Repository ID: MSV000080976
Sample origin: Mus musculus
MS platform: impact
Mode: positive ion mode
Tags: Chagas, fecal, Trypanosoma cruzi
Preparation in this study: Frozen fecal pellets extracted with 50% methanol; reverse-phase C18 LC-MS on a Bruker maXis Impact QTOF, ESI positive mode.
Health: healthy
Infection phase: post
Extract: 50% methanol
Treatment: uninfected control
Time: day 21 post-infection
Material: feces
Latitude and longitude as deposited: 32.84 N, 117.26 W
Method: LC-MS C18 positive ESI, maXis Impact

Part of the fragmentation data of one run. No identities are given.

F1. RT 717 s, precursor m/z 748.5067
746.515		8
746.184		16
745.850		38
745.515		74
745.181		100
744.847		68
744.502		2
727.168		4
726.830		10
726.502		23
726.168		59
725.832		79
725.708		2
725.499		82

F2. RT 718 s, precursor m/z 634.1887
631.396		48
526.344		22
525.351		21
496.332		40
482.315		21
467.805		23
439.280		18
431.277		18
424.271		27
417.267		21
409.273		28
402.271		18
373.241		21
359.227		18
226.954		100
158.969		59
151.089		19
87.050		19

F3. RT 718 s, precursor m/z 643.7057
641.417		74
640.917		70
640.412		100
583.389		43
554.377		54
541.349		44
525.351		59
496.332		76
467.811		48
467.316		55
460.307		44
438.289		63
431.281		50
409.271		66
402.261		44
380.249		51
157.107		41
133.090		44

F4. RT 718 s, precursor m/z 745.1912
745.180		100
741.510		7
726.840		7
726.500		20
726.168		44
725.834		75
725.499		65
679.459		8
563.377		7
525.353		8
505.336		7
496.332		8
467.310		9
447.294		8
438.289		8
389.253		6
380.250		6
117.095		7

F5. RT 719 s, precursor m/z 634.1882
634.180		100
631.409		4
583.395		3
555.369		3
554.370		3
548.361		3
525.858		3
525.358		3
496.327		4
490.317		3
467.315		3
439.283		3
432.276		3
431.283		3
409.270		3
380.246		3
226.954		7
158.970		4

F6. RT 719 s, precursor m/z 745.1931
745.182		100
741.511		7
737.506		7
726.506		13
726.170		32
725.836		45
725.499		41
679.462		6
554.374		5
525.350		7
505.334		5
496.333		8
467.311		9
447.296		8
438.291		7
409.271		8
389.251		5
380.250		5

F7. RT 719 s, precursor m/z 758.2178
737.502		67
679.458		64
563.378		54
547.362		55
525.356		47
518.345		58
491.325		52
489.324		56
467.311		62
460.807		46
460.303		61
447.296		59
438.295		61
431.282		71
409.273		45
186.129		48
175.136		51
117.096		100

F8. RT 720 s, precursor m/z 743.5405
741.512		17
741.180		34
740.846		62
740.511		100
740.177		66
737.503		17
726.169		32
725.835		60
725.501		53
679.465		16
563.381		13
525.357		14
505.338		15
496.333		16
467.312		17
447.294		13
438.289		18
389.252		15

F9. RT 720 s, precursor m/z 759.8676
759.859		100
737.506		4
679.463		4
621.421		4
547.367		4
525.355		4
518.344		4
496.334		5
489.326		6
467.314		4
460.303		5
447.296		4
438.293		6
433.278		4
431.282		5
409.270		4
402.263		4
117.096		5

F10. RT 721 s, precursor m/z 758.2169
737.503		78
547.364		56
525.352		63
518.346		57
505.336		63
496.331		70
489.327		91
467.310		66
460.304		78
438.292		100
433.276		57
431.282		78
409.270		66
402.260		63
389.253		61
375.240		57
175.138		93
117.097		78

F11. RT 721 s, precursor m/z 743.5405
741.181		29
740.846		62
740.511		100
740.174		61
737.503		25
726.172		30
725.835		57
725.501		59
679.464		27
621.422		20
525.354		22
496.335		25
467.310		24
447.295		22
438.290		32
409.272		23
389.251		21
117.096		22

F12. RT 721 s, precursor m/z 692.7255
692.716		100
689.448		5
621.406		5
591.393		4
562.374		5
540.351		4
533.349		4
526.338		4
525.352		5
467.311		4
402.263		4
177.116		5
175.138		4
157.127		4
133.091		4
117.095		5
115.080		4
99.086		4

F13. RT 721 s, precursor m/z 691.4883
689.452		84
689.212		55
688.963		59
671.452		59
670.944		56
555.368		82
504.334		68
497.325		58
496.329		85
468.303		72
467.313		74
447.293		100
446.284		58
431.284		59
226.955		68
175.136		66
133.090		79
99.086		59

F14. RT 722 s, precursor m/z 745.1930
737.501		66
726.168		75
725.833		100
725.495		93
679.460		70
621.417		43
563.377		53
554.373		41
525.351		53
505.334		52
496.330		74
467.311		78
447.293		55
438.290		68
409.268		68
389.252		48
380.248		42
117.095		43

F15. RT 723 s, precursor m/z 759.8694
737.499		69
679.460		64
576.385		64
547.364		68
518.341		77
505.333		62
496.331		64
489.321		86
467.311		82
460.300		85
447.293		72
438.289		100
433.278		63
431.283		84
409.270		74
402.262		73
380.248		61
117.096		67

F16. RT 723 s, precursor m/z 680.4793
678.439		58
678.201		50
677.956		49
677.711		29
677.461		75
677.414		100
677.208		65
676.957		41
635.417		33
555.362		29
526.344		30
519.332		33
497.320		36
483.311		33
439.275		31
417.264		38
117.096		30
99.086		31

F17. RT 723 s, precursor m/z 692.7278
621.904		65
621.406		65
612.416		75
585.381		70
555.867		72
540.357		78
497.325		66
496.331		100
468.297		69
467.317		83
460.302		74
453.295		93
447.294		95
438.290		67
409.270		91
175.136		80
133.089		64
117.097		82

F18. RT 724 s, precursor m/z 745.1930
745.182		100
737.503		7
725.833		8
725.498		6
679.461		7
554.374		5
525.352		8
505.336		6
496.333		9
467.813		6
467.311		11
447.295		8
438.792		6
438.290		11
409.270		9
389.252		5
380.249		7
117.096		6

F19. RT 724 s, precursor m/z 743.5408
740.508		95
737.503		85
725.832		47
679.462		66
621.420		55
563.376		54
554.373		51
525.353		59
505.335		59
496.331		72
467.312		100
447.295		71
438.290		76
409.269		80
389.252		45
380.250		46
175.137		44
117.096		58

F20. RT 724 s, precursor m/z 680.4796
678.453		61
678.413		53
678.212		42
677.961		64
677.456		86
677.407		100
677.218		86
676.964		56
635.422		44
540.357		36
526.346		67
519.340		38
504.331		39
497.323		36
438.285		52
175.139		43
133.091		43
117.095		71

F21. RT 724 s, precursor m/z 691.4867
689.452		81
679.467		71
671.453		76
670.946		81
583.394		71
525.351		76
505.324		68
496.335		65
489.323		79
482.317		63
438.287		100
431.281		64
409.273		72
389.249		60
175.137		85
117.095		98
115.080		64
99.086		60

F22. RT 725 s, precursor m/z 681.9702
681.960		100
679.454		5
678.449		4
548.356		4
541.349		4
525.350		4
504.328		4
497.320		4
490.313		4
475.311		5
468.307		5
453.296		5
446.284		4
424.275		4
417.269		4
410.260		4
117.097		5
99.085		5

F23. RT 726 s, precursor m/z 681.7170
681.709		100
679.463		4
678.445		4
678.208		4
599.391		3
591.394		3
577.379		3
540.364		3
496.332		3
490.317		3
482.317		3
468.307		3
461.296		4
453.292		3
446.290		3
438.290		5
117.096		4
99.084		3

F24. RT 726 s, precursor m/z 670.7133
670.703		100
667.449		7
667.197		8
569.382		5
555.362		4
533.352		5
526.345		4
511.338		4
504.327		6
497.325		4
482.316		4
453.295		5
446.290		4
424.275		4
417.266		4
388.249		4
175.136		5
117.095		5

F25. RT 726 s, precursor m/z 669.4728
667.445		53
667.198		32
666.954		46
666.711		44
666.455		94
666.209		100
665.956		60
584.386		21
555.868		23
526.348		25
511.339		23
504.330		23
497.326		26
475.309		23
417.267		22
388.244		23
226.953		25
117.095		22

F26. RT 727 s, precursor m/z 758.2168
737.507		69
723.490		62
679.462		75
563.379		64
547.367		75
525.353		63
518.345		70
496.334		75
489.325		84
467.313		85
460.305		100
447.295		73
438.293		90
431.283		78
409.270		75
402.261		65
175.137		62
117.096		98

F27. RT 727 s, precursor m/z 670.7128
670.703		100
667.698		4
667.451		6
667.199		4
620.914		3
555.362		4
548.353		3
533.351		4
526.341		4
504.331		4
497.323		5
490.316		4
468.307		4
453.297		5
446.287		4
417.265		3
133.089		5
117.097		4

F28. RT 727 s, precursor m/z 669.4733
667.450		31
667.199		41
666.956		42
666.712		58
666.456		100
666.207		93
665.954		51
562.872		22
555.366		19
533.346		27
525.354		19
490.317		21
468.309		19
453.292		23
417.267		31
226.958		24
175.137		22
117.096		29

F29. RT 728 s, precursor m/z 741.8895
740.248		41
737.505		67
679.462		73
621.421		60
563.379		52
554.374		50
525.353		67
505.337		57
496.835		48
496.332		100
467.312		87
447.296		76
438.792		44
438.291		86
409.270		80
389.254		64
380.249		59
117.096		46

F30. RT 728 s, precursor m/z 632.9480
621.426		43
609.384		47
606.397		42
583.397		50
554.371		42
525.352		100
519.334		43
496.335		58
490.312		47
467.315		77
461.295		64
438.291		95
432.275		50
409.270		71
403.251		49
389.252		52
226.955		61
158.969		43

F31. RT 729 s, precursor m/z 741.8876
737.503		82
679.459		85
621.421		61
563.378		51
554.375		58
525.352		74
505.337		61
496.832		48
496.333		85
467.813		53
467.312		100
447.296		88
438.793		44
438.291		99
409.270		87
389.254		62
380.249		61
117.096		53

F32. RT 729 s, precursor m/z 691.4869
689.455		46
679.458		40
671.448		63
671.202		53
670.953		100
554.874		43
554.371		40
525.351		56
496.835		35
496.336		69
467.313		58
447.292		46
438.287		51
409.270		57
380.245		36
226.954		49
175.137		55
117.095		40

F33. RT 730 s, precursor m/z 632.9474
631.409		62
554.878		40
548.858		40
525.351		48
496.829		42
496.332		54
467.313		58
461.288		42
438.792		65
438.293		62
409.773		46
409.271		100
403.253		46
389.256		41
226.955		76
158.970		43
151.090		40
117.095		53

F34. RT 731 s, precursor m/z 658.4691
656.691		43
656.443		100
656.191		91
655.938		69
627.415		40
533.352		58
511.342		47
497.324		41
496.332		38
482.319		45
468.307		40
467.312		45
453.801		47
424.270		56
419.264		39
417.264		43
175.136		43
117.097		52

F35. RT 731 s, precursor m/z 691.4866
689.443		54
679.464		45
671.456		92
671.200		95
670.950		100
670.704		45
669.398		45
554.374		58
547.365		47
525.352		75
496.835		57
496.329		46
467.313		51
447.296		61
438.289		70
409.266		45
380.249		46
117.096		78

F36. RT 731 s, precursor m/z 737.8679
679.462		69
621.419		68
563.377		75
554.375		44
525.352		49
505.336		80
496.332		69
467.815		34
467.311		80
447.295		100
438.793		36
438.290		88
409.271		67
389.254		62
380.250		49
233.177		36
175.138		70
117.096		74

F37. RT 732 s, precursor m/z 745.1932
737.502		82
679.461		68
621.418		56
563.379		56
554.374		57
525.353		77
505.336		59
496.834		47
496.332		94
467.812		57
467.311		94
447.295		76
438.792		47
438.289		100
409.269		82
389.254		55
380.248		57
117.096		51

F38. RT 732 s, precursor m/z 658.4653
656.691		40
656.448		100
656.187		68
655.943		85
627.411		38
621.426		36
540.361		51
533.350		40
525.349		45
511.347		35
467.306		42
453.293		41
446.285		42
409.270		49
395.753		50
388.247		36
175.137		52
117.095		44

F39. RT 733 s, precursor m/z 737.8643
679.459		73
621.418		80
563.377		72
554.374		44
525.353		62
505.336		86
496.331		81
467.311		84
447.295		100
438.791		42
438.290		81
409.269		83
389.254		80
380.248		53
233.178		60
175.137		88
117.096		88
99.085		42

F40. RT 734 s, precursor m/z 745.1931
737.502		71
679.460		70
621.419		56
563.378		50
554.373		54
525.855		40
525.352		68
505.337		55
496.833		46
496.332		82
467.813		46
467.311		100
447.294		66
438.291		90
409.269		80
389.253		51
380.248		59
117.096		44

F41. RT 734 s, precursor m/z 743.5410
737.501		98
679.461		85
621.420		72
563.377		64
554.373		56
525.353		73
505.335		75
496.834		43
496.333		90
467.813		51
467.311		100
447.294		90
438.291		100
409.270		91
389.253		59
380.249		60
175.137		51
117.096		61

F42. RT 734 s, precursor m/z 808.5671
808.555		100
795.546		3
759.854		3
679.460		3
591.390		4
562.370		4
505.333		4
504.328		4
496.334		3
475.309		5
467.310		4
447.294		3
446.290		4
438.291		3
417.267		4
409.269		4
175.137		4
117.096		5

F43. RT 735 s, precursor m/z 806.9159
795.547		56
759.859		50
737.501		64
679.462		55
621.425		51
563.376		48
533.348		58
505.334		48
504.328		78
496.335		56
475.310		61
467.314		64
447.295		52
446.286		71
438.290		50
417.264		49
175.137		72
117.096		100

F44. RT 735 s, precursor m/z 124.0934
124.092		100
122.101		18
121.094		7
107.067		6
106.070		5
83.066		22
80.054		4
79.061		4

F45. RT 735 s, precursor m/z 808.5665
808.556		100
759.858		3
621.413		3
562.370		3
533.348		3
505.335		3
504.330		4
496.333		3
475.307		4
467.312		3
447.293		3
446.288		4
438.289		3
417.267		3
409.269		3
388.248		3
117.095		4
99.085		3

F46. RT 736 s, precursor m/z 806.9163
795.542		74
759.858		100
759.524		71
737.502		75
679.457		64
621.419		77
533.350		73
525.351		58
505.334		56
504.326		75
475.308		61
467.309		79
447.293		57
446.288		82
417.267		68
175.137		92
157.127		63
117.096		97

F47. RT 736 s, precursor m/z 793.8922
745.852		25
745.519		64
745.182		100
744.847		69
679.458		23
511.337		26
505.337		22
482.318		23
467.314		31
453.294		28
447.294		26
438.290		21
424.274		24
395.254		24
175.137		30
157.125		24
117.096		28
99.086		22
